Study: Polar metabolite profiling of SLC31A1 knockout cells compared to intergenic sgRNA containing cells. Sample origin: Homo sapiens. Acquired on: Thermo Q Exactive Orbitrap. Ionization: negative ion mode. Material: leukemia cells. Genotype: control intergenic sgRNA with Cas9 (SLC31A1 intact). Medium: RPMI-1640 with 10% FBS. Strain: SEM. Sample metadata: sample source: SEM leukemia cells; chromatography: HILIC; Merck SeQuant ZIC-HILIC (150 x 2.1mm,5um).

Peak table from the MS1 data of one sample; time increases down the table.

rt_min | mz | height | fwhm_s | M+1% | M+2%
5.57 | 396.175 | 4.6e5 | 20 | - | -
5.59 | 315.035 | 6.2e5 | 21 | - | -
5.61 | 84.332 | 6.6e5 | 17 | - | -
5.61 | 105.019 | 3.7e5 | 15 | - | -
5.63 | 378.970 | 2.1e6 | 71 | - | -
5.63 | 285.025 | 5.5e5 | 16 | - | -
5.63 | 112.040 | 4.9e5 | 21 | - | -
5.65 | 131.091 | 3.9e5 | 10 | - | -
5.67 | 154.996 | 1.1e6 | 9 | - | -
5.67 | 395.053 | 9.7e5 | 7 | - | -
5.67 | 394.742 | 6.1e5 | 7 | - | -
5.67 | 179.995 | 5.4e5 | 11 | - | -
5.67 | 168.030 | 4.3e5 | 20 | - | -
5.67 | 153.946 | 4.2e5 | 41 | - | -
5.67 | 228.996 | 3.7e5 | 14 | - | -
5.69 | 395.179 | 2.1e6 | 14 | - | -
5.69 | 245.030 | 1.1e6 | 15 | - | -
5.69 | 336.065 | 7.6e5 | 10 | - | -
5.69 | 258.093 | 7.2e5 | 28 | - | -
5.69 | 427.939 | 7.2e5 | 28 | - | -
5.71 | 166.054 | 1.3e6 | 57 | - | -
5.71 | 145.014 | 9.0e5 | 28 | - | -
5.71 | 121.029 | 5.1e5 | 15 | - | -
5.71 | 395.761 | 4.2e5 | 15 | - | -
5.72 | 379.978 | 2.0e6 | 80 | - | -
5.72 | 395.989 | 9.4e5 | 37 | - | -
5.72 | 395.187 | 6.4e5 | 6 | - | -
5.72 | 156.996 | 4.1e5 | 9 | - | -
5.72 | 276.010 | 3.9e5 | 10 | - | -
5.72 | 145.051 | 3.6e5 | 10 | - | -
5.74 | 258.976 | 5.3e5 | 9 | - | -
5.74 | 235.977 | 4.1e5 | 6 | - | -
5.74 | 104.035 | 3.8e5 | 5 | - | -
5.76 | 80.965 | 8.2e5 | 8 | - | -
5.76 | 395.045 | 6.2e5 | 8 | - | -
5.76 | 108.003 | 6.1e5 | 7 | - | -
5.76 | 214.987 | 4.2e5 | 14 | - | -
5.76 | 156.004 | 3.8e5 | 11 | - | -
5.78 | 257.869 | 7.0e5 | 23 | - | -
5.78 | 174.002 | 5.1e5 | 13 | - | -
